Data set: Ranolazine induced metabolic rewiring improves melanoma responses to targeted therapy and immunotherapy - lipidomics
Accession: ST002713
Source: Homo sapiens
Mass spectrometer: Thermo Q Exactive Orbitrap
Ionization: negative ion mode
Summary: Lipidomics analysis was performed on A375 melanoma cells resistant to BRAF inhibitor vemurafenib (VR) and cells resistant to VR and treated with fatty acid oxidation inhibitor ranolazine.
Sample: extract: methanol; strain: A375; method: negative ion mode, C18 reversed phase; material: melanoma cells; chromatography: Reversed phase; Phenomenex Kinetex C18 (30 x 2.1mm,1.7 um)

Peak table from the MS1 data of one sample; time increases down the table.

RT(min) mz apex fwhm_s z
3.88 155.071 1.3e5 106 -
3.88 301.130 1.2e5 60 -
3.88 289.130 1.2e5 61 -
3.88 273.099 1.2e5 61 -
3.88 217.108 1.2e5 70 -
3.88 275.151 1.2e5 65 -
3.88 994.772 1.2e5 4 1
3.88 315.182 1.2e5 63 -
3.88 199.097 1.1e5 68 -
3.88 436.207 1.1e5 62 -
3.88 211.134 1.1e5 76 -
3.88 139.006 1.1e5 60 -
3.88 169.086 9.9e4 106 -
3.88 165.837 9.6e4 16 -
3.88 241.145 9.3e4 62 -
3.88 371.208 9.1e4 62 -
3.88 429.214 9.1e4 70 -
3.88 313.130 8.9e4 62 -
3.88 387.167 8.3e4 71 -
3.88 153.091 8.3e4 75 -
3.88 1043.830 8.3e4 3 -
3.88 187.061 8.0e4 63 -
3.88 1020.787 7.9e4 4 1
3.88 213.113 7.7e4 60 -
3.88 917.735 7.4e4 5 1
3.88 433.245 7.3e4 74 -
3.88 433.209 7.0e4 60 -
3.88 263.951 6.9e4 15 -
3.88 239.092 6.7e4 65 -
3.88 271.156 6.7e4 60 -
3.88 317.198 6.7e4 68 -
3.88 269.176 6.6e4 65 -
3.88 405.214 6.5e4 64 -
3.88 303.182 6.4e4 63 -
3.88 357.229 6.4e4 32 -
3.88 180.103 6.3e4 39 -
3.88 211.098 6.3e4 64 -
3.88 355.286 6.1e4 65 -
3.88 373.152 6.0e4 63 -
3.88 171.066 5.9e4 65 -
3.88 245.140 5.8e4 60 -
3.88 397.333 5.7e4 66 -
3.88 329.198 5.6e4 28 -
3.88 172.097 5.5e4 40 -
3.88 167.071 5.4e4 63 -
3.88 287.187 5.3e4 64 -
3.88 255.161 5.3e4 61 -
3.88 489.235 5.3e4 62 -
3.88 315.110 5.2e4 27 -
3.88 361.224 5.1e4 64 -
3.88 495.443 5.1e4 25 -
3.88 517.266 5.0e4 65 -
3.88 253.145 4.9e4 22 -
3.88 137.060 4.9e4 60 -
3.88 533.353 4.8e4 34 -
3.88 345.229 4.7e4 60 -
3.88 289.166 4.7e4 61 -
3.88 383.318 4.6e4 54 -
3.88 355.250 4.5e4 57 -
3.88 383.209 4.5e4 57 -
3.88 325.130 4.5e4 58 -
3.88 491.288 4.4e4 60 -
3.88 401.255 4.3e4 54 -
3.88 247.119 4.3e4 56 -
3.88 188.129 4.2e4 13 -
3.88 321.156 4.2e4 56 -
3.88 189.040 4.1e4 5 -
3.88 225.150 4.1e4 8 -
3.88 455.266 4.0e4 2 -
3.88 157.061 3.8e4 4 -
3.88 421.210 3.7e4 3 -
3.88 179.082 3.7e4 21 -
3.88 297.208 3.6e4 28 -
3.88 157.050 1.2e5 60 -
3.88 229.108 1.2e5 67 -
3.88 331.177 1.2e5 100 -
3.88 403.198 1.1e5 89 -
3.88 285.135 1.0e5 70 -
3.88 343.177 1.0e5 106 -
3.88 227.129 1.0e5 65 -
3.88 347.172 9.7e4 60 -
3.88 1017.814 9.1e4 3 1
3.88 401.219 8.7e4 113 -
3.88 225.113 8.7e4 77 -
3.88 283.119 8.6e4 61 -
3.88 313.239 8.1e4 60 -
3.88 341.198 8.1e4 59 -
3.88 297.135 7.8e4 85 -
3.88 257.176 7.6e4 58 -
3.88 285.171 7.5e4 60 -
3.88 459.224 7.5e4 60 -
3.88 209.129 7.4e4 46 -
3.88 431.194 7.0e4 66 -
3.88 327.182 6.9e4 70 -
3.88 181.098 6.9e4 42 -
3.88 343.213 6.7e4 72 -
3.88 429.250 6.3e4 67 -
3.88 399.240 6.2e4 70 -
3.88 453.396 6.2e4 26 -
3.88 150.055 5.9e4 50 -
3.88 290.970 5.9e4 18 -
3.88 1046.802 5.7e4 3 -
3.88 339.183 5.3e4 62 -
3.88 437.241 5.2e4 55 -
3.88 231.124 5.0e4 64 -
3.88 221.130 5.0e4 39 -
3.88 471.224 4.9e4 52 -
3.88 293.180 4.8e4 61 -
3.88 169.050 4.8e4 59 -
3.88 457.282 4.8e4 57 -
3.88 190.859 4.8e4 17 -
3.88 531.282 4.8e4 65 -
3.88 377.219 4.7e4 61 -
3.88 485.240 4.7e4 59 -
3.88 441.251 4.6e4 61 -
3.88 493.267 4.6e4 59 -
3.88 526.253 4.5e4 60 -
3.88 369.156 4.5e4 61 -
3.88 847.584 4.5e4 15 -
3.88 253.109 4.4e4 61 -
3.88 141.066 4.3e4 37 -
3.88 399.276 4.3e4 56 -
3.88 214.108 4.3e4 26 -
3.88 329.234 4.3e4 55 -
3.88 151.076 4.2e4 60 -
3.88 311.115 4.1e4 12 -
3.88 297.099 3.9e4 23 -
3.89 943.749 1.5e5 6 1
3.89 333.156 1.2e5 62 -
3.89 996.788 1.1e5 4 1
3.89 201.113 1.1e5 61 -
3.89 299.260 9.3e4 71 -
3.89 287.151 8.8e4 59 -
3.89 255.088 8.7e4 60 -
3.89 283.156 8.7e4 107 -
3.89 341.161 8.4e4 65 -
3.89 375.167 7.8e4 70 -
3.89 159.066 7.5e4 66 -
3.89 461.241 7.3e4 71 -
3.89 291.146 6.1e4 62 -
3.89 327.218 5.9e4 64 -
3.89 325.239 5.9e4 62 -
3.89 297.171 4.8e4 61 -
3.89 383.245 4.5e4 60 -
3.89 183.066 4.1e4 55 -
3.89 349.188 4.1e4 56 -
3.89 441.214 3.8e4 11 -
3.89 413.255 3.7e4 7 -
3.90 969.764 1.4e5 6 1
3.90 243.160 1.3e5 57 -
3.90 993.814 1.2e5 4 1
3.90 477.250 1.0e5 60 -
3.90 967.799 8.7e4 4 1
3.90 401.183 8.7e4 75 -
3.90 305.161 5.5e4 64 -
3.90 1019.830 4.7e4 2 -
3.90 399.167 4.6e4 55 -
3.90 359.172 1.3e5 100 -
3.90 228.161 1.2e5 69 -
3.90 417.214 1.1e5 115 -
3.90 745.783 8.8e4 7 1
3.90 399.203 6.9e4 68 -
3.90 501.272 5.4e4 63 -
3.90 222.125 4.7e4 37 -
3.90 164.839 3.6e4 4 -
3.91 286.167 1.1e5 55 -
3.91 407.266 8.4e4 42 -
3.91 759.798 8.1e4 6 1
3.91 919.755 7.2e4 3 1
3.91 359.208 7.1e4 71 -
3.91 471.261 6.3e4 64 -
3.91 449.241 6.1e4 57 -
3.91 397.224 5.1e4 62 -
3.91 503.251 5.0e4 61 -
3.91 353.307 3.8e4 48 -
3.91 411.203 3.4e4 23 -
3.92 343.141 9.7e4 61 -
3.92 445.245 9.1e4 112 -
3.92 327.146 9.1e4 60 -
3.92 357.157 9.0e4 60 -
3.92 489.271 6.4e4 69 -
3.92 443.229 6.3e4 69 -
3.92 341.270 5.8e4 63 -
3.92 299.223 5.7e4 58 -
3.92 365.165 5.4e4 50 -
3.92 969.997 5.2e4 6 1
3.92 1022.802 5.1e4 3 -
3.92 491.251 4.7e4 59 -
3.92 893.741 4.6e4 2 -
3.92 385.260 4.5e4 58 -
3.92 397.188 4.3e4 50 -
3.92 329.176 4.2e4 50 -
3.92 405.178 4.0e4 50 -
3.92 463.257 3.9e4 3 -
3.92 421.188 3.6e4 7 -
3.92 499.256 3.5e4 53 -
3.92 243.124 1.7e5 66 -
3.92 373.188 1.6e5 84 -
3.92 345.156 1.5e5 61 -
3.92 201.077 1.3e5 61 -
3.92 299.187 1.2e5 58 -
3.92 371.172 1.0e5 103 -
3.92 301.166 1.0e5 123 -
3.92 255.124 9.9e4 60 -
3.92 311.296 9.0e4 76 -
3.92 391.199 8.7e4 67 -
3.92 317.125 8.1e4 63 -
3.92 385.188 8.0e4 85 -
3.92 215.129 8.0e4 59 -
3.92 299.114 7.9e4 62 -
3.92 419.230 7.4e4 71 -
3.92 459.261 7.3e4 60 -
3.92 285.099 6.7e4 60 -
3.92 303.145 6.6e4 60 -
3.92 269.140 6.5e4 59 -
3.92 487.256 6.4e4 68 -
3.92 477.271 6.3e4 66 -
3.92 267.124 6.2e4 66 -
3.92 333.193 6.2e4 66 -
3.92 457.245 6.0e4 65 -
3.92 329.125 5.9e4 65 -
3.92 325.167 5.9e4 60 -
3.92 355.214 5.7e4 60 -
3.92 946.775 5.6e4 3 -
3.92 427.234 5.1e4 61 -
3.92 457.209 4.9e4 59 -
3.92 339.146 4.8e4 61 -
3.92 477.235 4.7e4 53 -
3.92 355.141 4.6e4 61 -
3.92 515.287 4.5e4 58 -
3.92 281.140 4.4e4 62 -
3.92 467.375 4.3e4 20 -
3.92 475.220 4.3e4 50 -
3.92 371.245 4.2e4 6 -
3.92 407.195 4.1e4 16 -
3.92 261.135 3.8e4 18 -
3.92 167.834 3.4e4 5 -
3.93 229.145 1.0e5 119 -
3.93 297.154 9.8e4 57 -
3.93 375.203 8.9e4 71 -
3.93 243.088 8.7e4 64 -
3.93 445.209 7.3e4 69 -
3.93 191.858 7.0e4 14 -
3.93 361.188 6.7e4 70 -
3.93 998.803 6.6e4 4 1
3.93 972.786 6.4e4 6 -
3.93 170.082 5.6e4 33 -
3.93 417.177 5.0e4 61 -
3.93 453.235 4.5e4 11 -
3.93 995.827 4.5e4 2 -
3.93 353.199 4.5e4 62 -
3.93 200.093 4.3e4 56 -
3.93 429.177 3.9e4 49 -
3.93 441.287 3.8e4 7 -
3.94 315.146 1.6e5 85 -
3.94 226.145 8.1e4 50 -
3.94 379.199 5.6e4 60 -
3.94 198.113 5.5e4 40 -
3.94 271.083 5.1e4 60 -
3.94 325.202 4.5e4 58 -
3.94 1024.821 3.7e4 2 -
3.94 185.081 1.2e5 97 -
3.94 383.281 7.6e4 58 -
3.94 271.192 7.4e4 68 -
3.94 216.124 7.2e4 49 -
3.94 269.104 6.2e4 65 -
3.94 361.151 4.6e4 63 -
3.94 131.070 4.3e4 36 -
3.94 413.255 4.1e4 49 -
3.95 227.093 9.9e4 80 -
3.95 415.198 9.8e4 111 -
3.95 212.129 9.1e4 45 -
3.95 187.097 8.4e4 71 -
3.95 164.082 5.5e4 40 -
3.95 207.114 5.1e4 38 -
3.95 225.125 4.7e4 37 -
3.95 301.094 4.2e4 22 -
3.95 274.139 3.6e4 8 -
3.95 200.129 3.6e4 20 -
3.95 138.055 3.6e4 21 -
3.95 159.102 3.4e4 23 -
3.95 421.246 3.4e4 8 -
3.95 148.076 1.5e5 49 -
3.95 285.208 1.3e5 58 -
3.95 525.251 9.7e4 64 -
3.95 163.840 9.2e4 15 -
3.95 152.071 8.6e4 50 -
3.95 225.927 8.4e4 30 -
3.95 355.177 8.2e4 73 -
3.95 283.192 7.8e4 74 -
3.95 136.076 7.1e4 69 -
3.95 228.124 6.5e4 44 -
3.95 195.114 6.4e4 38 -
3.95 214.145 6.3e4 39 -
3.95 182.082 6.2e4 39 -
3.95 385.224 6.0e4 65 -
3.95 215.165 5.5e4 62 -
3.95 266.152 5.5e4 54 -
3.95 233.103 5.0e4 60 -
3.95 533.298 4.8e4 59 -
3.95 312.173 4.8e4 58 -
3.95 921.772 4.8e4 3 -
3.95 231.135 4.8e4 22 -
3.95 186.113 4.6e4 38 -
3.95 383.172 4.6e4 62 -
3.95 210.114 4.5e4 36 -
3.95 517.303 4.3e4 49 -
3.95 255.135 4.1e4 20 -
3.95 244.156 4.1e4 21 -
3.95 178.098 4.0e4 20 -
3.95 151.051 4.0e4 19 -
3.95 153.066 3.9e4 20 -
3.95 367.286 3.8e4 46 -
3.95 192.103 3.8e4 13 -
3.95 189.040 3.7e4 18 -
3.95 411.240 3.7e4 5 -
3.95 439.380 3.6e4 4 -
3.95 248.141 3.4e4 5 -
3.95 198.077 3.3e4 3 -
3.96 339.201 1.4e5 58 -
3.96 313.166 1.2e5 96 -
3.96 218.877 7.6e4 17 -
3.96 167.082 7.0e4 44 -
3.96 173.081 6.2e4 67 -
3.96 787.830 5.6e4 7 1
3.96 373.224 5.6e4 64 -
3.96 326.188 5.5e4 59 -
3.96 417.251 5.4e4 64 -
3.96 158.082 5.0e4 37 -
3.96 288.182 4.8e4 37 -
3.96 211.145 4.6e4 18 -
3.96 229.072 4.6e4 61 -
3.96 425.365 4.5e4 54 -
3.96 385.152 4.5e4 50 -
3.96 369.265 4.4e4 59 -
3.96 177.092 3.5e4 48 -
3.96 501.235 3.3e4 4 -
3.97 170.118 1.7e5 62 -
3.97 216.880 1.4e5 19 -
3.97 389.183 1.0e5 99 -
3.97 168.102 7.4e4 46 -
3.97 311.223 6.3e4 70 -
3.97 311.151 6.2e4 64 -
3.97 801.845 6.2e4 6 -
3.97 139.076 6.1e4 68 -
3.97 309.174 5.8e4 35 -
3.97 224.129 5.7e4 38 -
3.97 195.102 5.5e4 65 -
3.97 199.061 5.1e4 53 -
3.97 311.260 5.1e4 67 -
3.97 253.181 5.0e4 60 -
3.97 1012.044 4.3e4 4 -
3.97 419.266 4.1e4 17 -
3.97 194.118 4.0e4 24 -
3.97 188.129 4.0e4 21 -
3.97 487.219 3.9e4 48 -
3.97 455.266 3.8e4 12 -
3.97 250.145 3.6e4 19 -
3.97 353.271 3.4e4 47 -
3.97 153.055 3.2e4 25 -
3.97 397.260 3.1e4 7 -
3.98 329.289 7.0e4 49 -
3.98 593.374 4.5e4 30 -
3.98 455.229 3.4e4 47 -
3.99 411.158 8.8e4 24 -
3.99 413.183 5.2e4 62 -
3.99 164.071 4.0e4 21 -
3.99 165.066 3.8e4 24 -
3.99 465.468 3.7e4 12 -
3.99 153.103 1.3e5 56 -
3.99 829.877 4.8e4 6 -
3.99 193.098 4.7e4 39 -
3.99 197.093 4.2e4 21 -
3.99 391.306 3.8e4 22 -
3.99 537.490 3.6e4 5 -
3.99 214.189 3.4e4 2 -
4.00 365.267 3.1e4 5 -
4.00 547.276 3.1e4 3 -
4.01 449.295 4.6e4 23 -
4.01 475.293 3.3e4 7 -
4.01 451.257 3.1e4 3 -
4.01 209.949 7.1e4 20 -
4.01 843.892 4.7e4 7 -
4.01 790.565 4.1e4 14 -
4.01 225.186 2.9e4 4 -
4.02 208.098 3.5e4 15 -
4.02 545.297 3.1e4 7 -
4.03 441.323 3.5e4 6 -
4.03 675.668 3.1e4 3 -
4.03 284.162 2.7e4 8 -
4.04 306.202 4.5e4 51 -
4.04 375.294 2.9e4 4 -
4.04 375.240 2.7e4 3 -
4.05 239.140 3.0e4 17 -
4.05 507.283 2.9e4 3 -
4.05 441.287 2.7e4 3 -
4.06 439.380 3.4e4 43 -
4.06 197.154 2.8e4 2 -
4.06 579.537 2.8e4 3 -
4.07 273.171 3.2e4 5 -
